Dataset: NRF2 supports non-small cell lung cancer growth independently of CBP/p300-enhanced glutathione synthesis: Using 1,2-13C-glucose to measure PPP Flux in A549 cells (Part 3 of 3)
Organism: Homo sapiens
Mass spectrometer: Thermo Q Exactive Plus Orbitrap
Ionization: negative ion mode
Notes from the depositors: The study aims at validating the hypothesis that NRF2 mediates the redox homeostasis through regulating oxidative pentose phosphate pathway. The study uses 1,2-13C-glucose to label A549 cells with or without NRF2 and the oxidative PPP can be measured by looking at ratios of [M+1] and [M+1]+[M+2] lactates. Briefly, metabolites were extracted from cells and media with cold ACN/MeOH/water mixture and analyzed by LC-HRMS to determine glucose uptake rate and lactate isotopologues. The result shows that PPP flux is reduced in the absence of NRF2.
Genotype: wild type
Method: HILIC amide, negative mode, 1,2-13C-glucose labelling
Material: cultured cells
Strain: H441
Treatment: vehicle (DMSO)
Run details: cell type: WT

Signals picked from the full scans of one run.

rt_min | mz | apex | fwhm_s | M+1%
11.39 | 91.030 | 9.7e5 | 3 | -
11.41 | 116.927 | 1.4e6 | 8 | -
11.42 | 82.953 | 4.1e6 | 4 | -
11.42 | 61.987 | 2.9e6 | 10 | -
11.44 | 84.950 | 1.5e6 | 3 | -
11.44 | 96.968 | 1.3e6 | 2 | -
11.44 | 127.000 | 1.1e6 | 4 | -
11.46 | 119.034 | 5.0e5 | 2 | -
11.46 | 82.953 | 3.8e6 | 1 | -
11.47 | 84.950 | 1.4e6 | 2 | -
11.47 | 123.901 | 3.2e5 | 6 | -
11.49 | 91.030 | 8.8e5 | 1 | -
11.49 | 135.020 | 3.3e5 | 3 | -
11.50 | 84.950 | 1.4e6 | 3 | -
11.50 | 96.968 | 1.3e6 | 3 | -
11.50 | 88.039 | 9.0e5 | 8 | -
11.50 | 114.055 | 6.5e5 | 7 | -
11.51 | 119.034 | 5.1e5 | 2 | -
11.51 | 116.928 | 1.2e6 | 1 | -
11.52 | 135.020 | 3.3e5 | 2 | -
11.53 | 119.034 | 5.2e5 | 1 | -
11.53 | 96.968 | 1.3e6 | 2 | -
11.54 | 127.000 | 1.1e6 | 3 | -
11.54 | 91.030 | 9.3e5 | 3 | -
11.54 | 82.953 | 4.2e6 | 3 | -
11.54 | 89.023 | 1.9e6 | 14 | -
11.54 | 84.950 | 1.5e6 | 2 | -
11.54 | 96.968 | 1.3e6 | 2 | -
11.55 | 135.020 | 3.2e5 | 2 | -
11.56 | 116.927 | 1.3e6 | 4 | -
11.56 | 127.000 | 1.2e6 | 4 | -
11.56 | 119.034 | 5.7e5 | 2 | 6
11.57 | 115.039 | 4.1e5 | 125 | -
11.58 | 61.017 | 4.9e6 | 1 | -
11.58 | 96.968 | 1.2e6 | 3 | -
11.59 | 88.039 | 9.1e5 | 4 | -
11.59 | 84.950 | 1.5e6 | 3 | -
11.59 | 116.927 | 1.2e6 | 5 | -
11.59 | 114.055 | 6.1e5 | 7 | -
11.59 | 119.034 | 4.9e5 | 3 | -
11.60 | 82.953 | 4.0e6 | 3 | -
11.61 | 88.039 | 9.3e5 | 5 | -
11.62 | 84.950 | 1.4e6 | 2 | -
11.62 | 96.968 | 1.2e6 | 3 | -
11.62 | 202.987 | 3.9e5 | 278 | -
11.62 | 91.030 | 9.2e5 | 4 | -
11.63 | 82.953 | 3.9e6 | 1 | -
11.63 | 89.023 | 1.8e6 | 2 | -
11.63 | 127.000 | 1.1e6 | 2 | -
11.63 | 82.953 | 4.1e6 | 3 | -
11.64 | 119.034 | 5.2e5 | 6 | -
11.67 | 61.017 | 4.9e6 | 2 | -
11.67 | 135.020 | 3.3e5 | 6 | -
11.67 | 116.927 | 1.2e6 | 5 | -
11.68 | 89.023 | 1.8e6 | 3 | -
11.68 | 114.055 | 6.1e5 | 7 | -
11.69 | 127.000 | 1.2e6 | 6 | -
11.70 | 96.968 | 1.2e6 | 4 | -
11.70 | 135.020 | 3.3e5 | 7 | -
11.71 | 96.968 | 1.1e6 | 2 | -
11.73 | 88.039 | 8.8e5 | 7 | -
11.73 | 61.987 | 2.7e6 | 2 | -
11.74 | 116.971 | 4.1e5 | 11 | -
11.74 | 123.901 | 3.4e5 | 18 | -
11.74 | 84.950 | 1.4e6 | 1 | -
11.74 | 111.019 | 1.1e6 | 17 | -
11.75 | 89.023 | 1.8e6 | 7 | -
11.75 | 96.968 | 1.2e6 | 2 | -
11.76 | 73.028 | 4.9e5 | 5 | -
11.76 | 82.953 | 4.0e6 | 4 | -
11.76 | 116.927 | 1.3e6 | 6 | -
11.76 | 114.055 | 6.4e5 | 2 | -
11.77 | 111.019 | 1.1e6 | 54 | -
11.78 | 119.034 | 5.3e5 | 3 | 8
11.78 | 91.030 | 9.8e5 | 1 | -
11.79 | 84.950 | 1.4e6 | 3 | -
11.80 | 96.968 | 1.2e6 | 4 | -
11.81 | 61.987 | 2.8e6 | 9 | -
11.81 | 88.039 | 8.7e5 | 4 | -
11.81 | 84.950 | 1.4e6 | 2 | -
11.81 | 127.000 | 1.1e6 | 3 | -
11.82 | 91.030 | 9.0e5 | 3 | -
11.83 | 218.006 | 3.6e5 | 276 | -
11.85 | 82.953 | 4.0e6 | 2 | -
11.87 | 116.971 | 3.4e5 | 12 | -
11.87 | 89.023 | 1.9e6 | 5 | -
11.87 | 127.000 | 1.1e6 | 5 | -
11.88 | 114.055 | 5.9e5 | 6 | -
11.89 | 82.953 | 3.9e6 | 2 | -
11.89 | 116.927 | 1.3e6 | 6 | -
11.89 | 91.030 | 9.6e5 | 5 | -
11.90 | 84.950 | 1.4e6 | 5 | -
11.90 | 96.968 | 1.2e6 | 5 | -
11.90 | 73.028 | 5.1e5 | 14 | -
11.91 | 82.953 | 4.0e6 | 2 | -
11.91 | 119.034 | 5.2e5 | 5 | -
11.92 | 96.968 | 1.1e6 | 2 | -
11.93 | 88.039 | 8.6e5 | 2 | -
11.93 | 127.000 | 1.1e6 | 3 | -
11.94 | 88.039 | 8.8e5 | 4 | -
11.94 | 114.055 | 5.8e5 | 2 | -
11.95 | 84.950 | 1.5e6 | 4 | -
11.95 | 96.968 | 1.2e6 | 2 | -
11.95 | 116.927 | 1.3e6 | 6 | -
11.96 | 91.030 | 9.3e5 | 1 | -
11.97 | 82.953 | 4.1e6 | 3 | -
11.98 | 114.055 | 5.7e5 | 1 | -
11.99 | 127.000 | 1.1e6 | 2 | -
11.99 | 91.030 | 9.1e5 | 2 | -
11.99 | 119.034 | 5.5e5 | 6 | -
11.99 | 82.953 | 4.2e6 | 2 | -
12.01 | 88.039 | 8.5e5 | 2 | -
12.01 | 96.968 | 1.2e6 | 3 | -
12.01 | 127.000 | 1.1e6 | 2 | -
12.02 | 96.969 | 1.1e6 | 1 | -
12.03 | 116.927 | 1.2e6 | 2 | -
12.05 | 82.953 | 4.1e6 | 2 | -
12.05 | 84.950 | 1.5e6 | 10 | -
12.05 | 127.000 | 1.1e6 | 3 | -
12.05 | 91.030 | 1.0e6 | 4 | -
12.05 | 114.055 | 5.5e5 | 3 | -
12.06 | 119.034 | 5.1e5 | 3 | 7
12.07 | 89.023 | 1.8e6 | 6 | -
12.09 | 61.017 | 5.0e6 | 3 | -
12.09 | 96.968 | 1.1e6 | 3 | -
12.09 | 82.953 | 4.0e6 | 2 | -
12.11 | 114.055 | 5.0e5 | 1 | -
12.12 | 82.953 | 4.0e6 | 2 | -
12.12 | 114.055 | 5.6e5 | 1 | -
12.13 | 61.987 | 3.0e6 | 6 | -
12.14 | 114.055 | 5.8e5 | 5 | -
12.16 | 91.030 | 9.5e5 | 4 | -
12.16 | 127.000 | 1.1e6 | 4 | -
12.17 | 116.927 | 1.3e6 | 4 | -
12.17 | 96.968 | 1.2e6 | 5 | -
12.18 | 119.034 | 5.4e5 | 3 | -
12.19 | 116.927 | 1.3e6 | 3 | -
12.19 | 82.953 | 4.1e6 | 2 | -
12.19 | 61.987 | 2.9e6 | 16 | -
12.19 | 134.046 | 1.2e6 | 6 | -
12.19 | 127.000 | 1.0e6 | 3 | -
12.19 | 88.039 | 9.2e5 | 7 | -
12.20 | 61.017 | 4.9e6 | 1 | -
12.20 | 96.968 | 1.2e6 | 3 | -
12.21 | 91.030 | 9.2e5 | 3 | -
12.21 | 88.039 | 8.4e5 | 2 | -
12.22 | 127.000 | 1.1e6 | 2 | -
12.22 | 130.086 | 3.5e5 | 22 | 11
12.23 | 84.950 | 1.5e6 | 3 | -
12.23 | 114.055 | 5.7e5 | 4 | -
12.23 | 119.034 | 4.9e5 | 4 | -
12.23 | 96.968 | 1.2e6 | 1 | -
12.24 | 91.030 | 9.4e5 | 3 | -
12.26 | 96.968 | 1.2e6 | 1 | -
12.26 | 82.953 | 4.2e6 | 6 | -
12.28 | 96.968 | 1.2e6 | 1 | -
12.28 | 88.039 | 8.3e5 | 5 | -
12.28 | 127.000 | 1.2e6 | 5 | -
12.28 | 116.927 | 1.2e6 | 1 | -
12.28 | 119.034 | 5.5e5 | 1 | -
12.28 | 123.901 | 4.2e5 | 37 | -
12.30 | 96.968 | 1.2e6 | 2 | -
12.31 | 134.046 | 1.2e6 | 4 | -
12.31 | 119.034 | 5.5e5 | 3 | -
12.32 | 89.023 | 1.8e6 | 5 | -
12.32 | 84.950 | 1.6e6 | 4 | -
12.32 | 73.028 | 5.4e5 | 23 | -
12.32 | 116.927 | 1.2e6 | 3 | -
12.33 | 96.968 | 1.2e6 | 1 | -
12.35 | 89.023 | 1.8e6 | 2 | -
12.35 | 96.968 | 1.2e6 | 1 | -
12.35 | 91.030 | 9.5e5 | 6 | -
12.36 | 82.953 | 4.0e6 | 2 | -
12.36 | 84.950 | 1.5e6 | 4 | -
12.36 | 88.039 | 9.1e5 | 7 | -
12.37 | 96.968 | 1.1e6 | 2 | -
12.37 | 127.000 | 1.2e6 | 1 | -
12.37 | 119.034 | 5.3e5 | 2 | 8
12.38 | 61.017 | 5.0e6 | 2 | -
12.38 | 89.023 | 1.8e6 | 2 | -
12.40 | 96.968 | 1.2e6 | 4 | -
12.41 | 82.953 | 4.3e6 | 4 | -
12.41 | 127.000 | 1.3e6 | 2 | -
12.41 | 91.030 | 9.2e5 | 3 | -
12.43 | 89.023 | 1.9e6 | 3 | -
12.44 | 96.968 | 1.2e6 | 2 | -
12.44 | 84.950 | 1.5e6 | 4 | -
12.44 | 116.927 | 1.2e6 | 5 | -
12.44 | 91.030 | 9.7e5 | 2 | -
12.45 | 73.028 | 5.3e5 | 5 | -
12.45 | 119.034 | 5.6e5 | 1 | -
12.47 | 130.086 | 3.5e5 | 22 | -
12.48 | 82.953 | 4.3e6 | 3 | -
12.48 | 84.950 | 1.6e6 | 2 | -
12.48 | 91.030 | 9.9e5 | 2 | -
12.48 | 154.947 | 9.6e5 | 9 | -
12.48 | 119.034 | 6.3e5 | 2 | -
12.48 | 123.901 | 4.5e5 | 6 | -
12.48 | 127.000 | 1.4e6 | 5 | -
12.51 | 82.953 | 4.4e6 | 2 | -
